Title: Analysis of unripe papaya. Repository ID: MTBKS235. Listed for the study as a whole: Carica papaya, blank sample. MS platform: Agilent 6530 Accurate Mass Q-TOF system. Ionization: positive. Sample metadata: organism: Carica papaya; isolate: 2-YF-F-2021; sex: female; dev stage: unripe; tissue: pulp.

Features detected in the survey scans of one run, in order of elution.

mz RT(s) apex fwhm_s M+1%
223.988 1451 1.9e3 37 -
241.134 1452 2.0e3 2 -
271.176 1454 1.5e3 2 -
165.080 1455 2.1e3 7 -
123.044 1456 3.4e3 7 -
105.033 1456 1.9e3 5 -
271.171 1456 2.1e3 9 -
323.078 1456 1.6e3 5 -
307.101 1457 3.2e3 7 -
118.093 1457 2.7e3 8 -
256.153 1457 3.4e3 7 24
278.085 1457 2.4e3 7 -
168.048 1459 2.4e3 2 -
223.171 1465 1.4e3 7 -
223.987 1466 1.6e3 5 -
199.178 1468 1.8e3 6 -
128.023 1468 1.4e3 20 -
270.170 1469 3.1e3 12 -
163.130 1470 5.0e3 3 -
163.129 1472 5.0e3 36 -
223.989 1472 1.9e3 68 -
121.051 1474 1.4e3 2 -
168.051 1476 2.5e3 3 -
229.200 1476 2.4e3 3 -
182.974 1476 1.5e3 2 -
168.050 1478 2.6e3 52 -
103.956 1478 1.4e3 7 -
286.275 1479 2.1e3 5 -
225.196 1481 1.9e3 6 -
128.023 1483 1.5e3 15 -
182.971 1486 1.4e3 8 -
250.178 1486 3.9e3 15 25
301.285 1486 3.0e3 5 -
266.151 1487 2.0e3 10 -
266.151 1489 1.7e3 2 -
193.149 1491 1.6e3 6 -
230.248 1492 4.4e3 5 -
192.138 1492 4.7e3 6 -
143.001 1493 2.2e3 105 -
352.250 1494 1.9e3 3 -
111.011 1494 2.0e3 14 -
158.968 1495 1.4e3 6 -
240.131 1498 2.1e3 2 -
240.132 1498 1.9e3 18 -
277.086 1498 1.4e3 4 -
254.140 1499 2.1e3 7 -
84.960 1500 2.8e3 168 -
277.083 1501 1.8e3 3 -
112.007 1503 1.9e3 39 -
117.091 1504 1.8e3 15 -
125.986 1504 3.7e3 9 -
164.078 1504 1.5e3 3 -
415.041 1505 2.7e3 1 -
111.010 1510 1.8e3 5 -
270.170 1511 1.4e3 11 -
141.958 1513 4.6e3 61 -
115.074 1513 1.5e3 3 -
111.010 1514 1.9e3 49 -
198.940 1515 1.4e3 22 -
387.179 1516 3.8e3 5 33
240.129 1516 1.8e3 12 -
152.037 1517 1.4e3 22 -
223.062 1518 4.5e3 6 -
272.256 1520 4.6e3 5 18
254.137 1521 4.5e3 6 20
238.115 1521 3.2e3 6 -
163.130 1522 4.8e3 24 -
127.023 1522 4.2e3 61 -
143.000 1523 2.2e3 43 -
266.230 1526 1.5e3 6 -
182.977 1526 1.4e3 3 -
184.131 1529 2.2e3 4 -
158.970 1530 1.4e3 11 -
249.204 1531 4.7e3 3 -
205.142 1532 1.5e3 31 -
59.051 1532 2.0e3 31 -
163.130 1532 4.5e3 21 -
240.130 1532 1.8e3 14 -
200.236 1534 2.3e3 6 -
288.286 1534 1.9e3 2 -
171.147 1534 1.4e3 6 -
237.110 1534 2.1e3 1 -
228.193 1534 2.1e3 19 -
182.968 1534 1.5e3 7 -
288.289 1535 2.1e3 3 27
302.267 1538 1.6e3 3 -
237.112 1538 1.8e3 13 -
168.049 1539 2.5e3 19 -
125.986 1541 3.2e3 53 -
267.193 1543 2.9e3 8 -
223.987 1543 1.9e3 14 -
112.005 1546 1.6e3 5 -
168.048 1547 2.4e3 3 -
240.130 1547 1.5e3 10 -
258.241 1547 3.3e3 5 -
151.034 1548 4.9e3 61 -
387.178 1549 2.2e3 3 28
387.178 1553 3.3e3 4 22
223.987 1553 1.6e3 5 -
171.148 1553 1.5e3 4 -
